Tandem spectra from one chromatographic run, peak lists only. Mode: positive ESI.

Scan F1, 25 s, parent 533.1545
strong (>30%): 191.039 263.060 272.066 353.090 362.097
medium (5-30%): 182.034 200.043 242.053 251.061 261.027 279.040 281.070 321.049 344.085 363.100
weak (<5%): 170.034 201.050 323.081 332.084 354.092 363.058 381.068

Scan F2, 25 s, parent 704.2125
strong (>30%): 365.105
medium (5-30%): 163.060 362.096 366.109
weak (<5%): 127.038 145.049 263.060 272.063 281.071 325.112 343.125 353.092 363.099

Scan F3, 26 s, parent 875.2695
strong (>30%): 362.096
medium (5-30%): 363.100 533.152
weak (<5%): 272.063 281.072 353.090 364.094 533.655 534.152

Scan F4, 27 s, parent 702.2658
strong (>30%): 163.060 362.096
medium (5-30%): 145.049 272.065 281.071 325.112 343.122 344.085 353.091 363.099 365.106
weak (<5%): 91.040 97.030 127.039 164.064 181.068 191.041 200.044 263.058 326.114 332.086 360.155

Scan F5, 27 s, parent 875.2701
strong (>30%): 362.097
medium (5-30%): 363.099 533.155
weak (<5%): 272.065 353.093 364.095 533.654 534.165

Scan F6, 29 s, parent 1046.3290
strong (>30%): 362.096 533.154
medium (5-30%): 325.111 363.098 365.106 533.656 534.155
weak (<5%): 163.058 263.061 343.120 360.147 364.094 366.115 534.654 535.656 704.216 704.715

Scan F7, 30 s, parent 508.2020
strong (>30%): 120.081 166.086
medium (5-30%): 121.085 163.059 167.090 365.108
weak (<5%): 103.053 120.125 127.035 131.047 132.053 145.051 149.060 182.034 191.037 200.048 242.058 261.022 263.056 273.032 337.086 366.109

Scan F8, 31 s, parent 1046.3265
strong (>30%): 362.097 533.153
medium (5-30%): 363.097 365.107 533.657 534.155
weak (<5%): 163.061 325.119 343.126 353.094 366.111 534.668 535.151 704.718

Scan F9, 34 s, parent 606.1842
strong (>30%): 264.070 353.092 362.098 435.126
medium (5-30%): 127.038 182.037 191.040 192.041 200.043 225.053 255.064 263.057 272.076 273.084 281.070 321.054 344.093 354.094 363.102 365.101 367.113 436.128

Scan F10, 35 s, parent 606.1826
strong (>30%): 353.090 362.097
medium (5-30%): 191.039 200.044 242.055 263.055 264.068 272.065 281.068 321.059 354.092 365.096 435.126
weak (<5%): 182.034 255.070 275.038 283.074 329.034 332.082 344.072 426.132 483.104

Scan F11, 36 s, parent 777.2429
strong (>30%): 362.098 435.124
medium (5-30%): 191.038 264.071 266.068 272.071 277.002 353.096 363.099 397.048 415.051 433.021 436.134 703.243
weak (<5%): 161.027 199.966 277.997 281.113 292.118 391.043 435.009 488.109

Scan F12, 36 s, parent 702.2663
strong (>30%): 163.061 362.097
medium (5-30%): 145.050 272.064 281.070 325.113 343.124 353.093 365.108
weak (<5%): 91.039 127.038 164.062 182.035 191.041 200.047 263.059 321.051 326.128 332.086 344.088 363.102 533.149

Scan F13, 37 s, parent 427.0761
strong (>30%): 261.028 279.039
medium (5-30%): 97.032 98.976 101.025 143.000 158.995 170.997 179.021 185.012 186.023 189.008 194.994 195.998 201.005 207.020 213.011 219.015 237.027 264.080 272.066 321.052

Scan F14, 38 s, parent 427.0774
strong (>30%): 261.029 279.037
medium (5-30%): 98.974 140.991 143.009 161.012 166.096 170.999 189.005 201.007 207.019 213.004 219.016 237.025 262.031 263.078 280.051 293.107 321.045 364.287 366.130
weak (<5%): 203.020

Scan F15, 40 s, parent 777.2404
strong (>30%): 362.097 435.127
medium (5-30%): 264.070 273.022 277.003 289.011 322.051 353.097 357.000 363.105 365.102 398.052 426.122 433.021 434.027 435.013 436.131 437.022 437.119 439.117 520.183 619.122

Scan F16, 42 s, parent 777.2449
strong (>30%): 353.097 362.095 397.041 433.014 435.126
medium (5-30%): 157.083 200.051 263.056 264.062 277.001 295.014 321.047 329.035 337.037 338.032 363.096 365.109 398.061 415.060 434.021 435.016 436.130

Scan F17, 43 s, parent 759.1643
strong (>30%): 279.039 321.053 417.049 435.055 483.101 603.149
medium (5-30%): 170.996 175.014 255.025 261.027 297.045 322.051 323.082 393.073 418.047 419.049 423.070 436.058 437.053 438.072 484.101 604.155

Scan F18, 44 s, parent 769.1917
strong (>30%): 483.100
medium (5-30%): 131.055 261.027 279.036 287.992 321.045 340.028 362.116 365.102 366.119 427.074 430.069 476.959 478.010 481.507 484.110 485.103 512.099 543.114 603.147 622.029 623.032

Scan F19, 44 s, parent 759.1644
strong (>30%): 279.039 321.046 435.060 483.102 603.148
medium (5-30%): 261.031 262.028 277.005 280.038 312.956 322.054 365.124 398.035 417.043 417.443 418.054 419.043 436.058 437.056 441.089 484.108 604.145

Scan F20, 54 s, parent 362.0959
strong (>30%): 97.028 98.976 127.037 143.000 145.049 152.026 158.997 191.042 201.006 237.030 261.028 279.048 347.094
medium (5-30%): 91.036 97.968 137.016 146.054 189.010 194.999 260.968 280.037 353.096

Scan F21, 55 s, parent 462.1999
strong (>30%): 184.014 346.068 389.111 391.106
medium (5-30%): 174.997 178.984 186.017 220.017 223.153 227.059 232.961 234.984 235.017 262.028 271.081 284.052 309.915 327.060 337.211 390.066 390.112 462.203

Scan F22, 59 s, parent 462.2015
strong (>30%): 184.017 346.068 389.112 391.109
medium (5-30%): 186.013 204.015 213.000 227.057 227.084 228.026 228.058 229.055 247.006 261.027 279.044 291.036 309.061 326.914 347.125 348.065 390.111 462.200

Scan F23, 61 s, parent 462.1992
strong (>30%): 184.015 346.068 389.111 391.112
medium (5-30%): 160.955 186.018 187.019 203.020 227.057 234.992 238.969 240.021 247.072 277.035 286.002 291.980 311.060 323.059 324.956 328.934 348.065 390.118

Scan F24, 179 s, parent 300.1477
strong (>30%): 184.015 227.059 229.057
medium (5-30%): 182.020 183.030 185.030 186.012 202.107 212.035
weak (<5%): 138.913 140.995 145.049 156.023 164.952 171.941 179.930 203.114 214.050 228.055 257.998 275.144 279.186

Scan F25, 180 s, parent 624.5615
strong (>30%): 622.029
medium (5-30%): 540.007 623.034
weak (<5%): 329.955 331.954 393.970 413.977 415.974 455.987 475.992 477.989 541.007 558.016

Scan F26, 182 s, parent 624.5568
strong (>30%): 622.028
medium (5-30%): 540.008 558.017 623.033
weak (<5%): 290.927 331.957 351.961 393.970 413.973 415.970 455.986 457.985 475.997 477.990 541.010

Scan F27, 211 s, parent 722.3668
strong (>30%): 258.107 272.170
medium (5-30%): 159.077 175.118 185.094 187.072 212.136 213.091 213.123 240.134 243.148 273.177 342.128 431.287 458.828 470.213 472.241 629.348 640.080 675.601 699.375 700.394

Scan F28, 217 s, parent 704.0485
strong (>30%): 110.071 183.149 211.145 252.108 266.124 379.210 542.270
medium (5-30%): 136.078 155.092 205.116 230.115 280.166 320.166 361.198 365.208 380.206 411.221 415.254 420.227 448.226 519.268 543.279

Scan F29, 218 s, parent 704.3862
strong (>30%): 110.072 183.149 252.109 266.124 379.210 542.272
medium (5-30%): 205.120 211.144 214.154 230.112 280.165 282.183 320.166 334.191 361.199 379.171 380.213 405.217 411.221 448.230 519.272 543.274

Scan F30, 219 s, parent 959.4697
strong (>30%): 183.150 286.176
medium (5-30%): 171.115 184.156 189.120 211.146 287.180 830.391 858.402 858.916 859.159
weak (<5%): 143.118 161.099 408.749 644.292 763.094 804.879 825.909 826.132 843.680 863.171 880.611

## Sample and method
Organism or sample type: Homo sapiens
Acquired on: maXis
Study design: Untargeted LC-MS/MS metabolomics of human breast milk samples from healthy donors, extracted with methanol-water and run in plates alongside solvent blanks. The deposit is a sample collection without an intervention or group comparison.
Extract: methanol-water (4:1)
Clinical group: healthy
Method: positive ESI, C18 RP-UPLC, maXis Impact, 5 uL injection
Material: breast milk
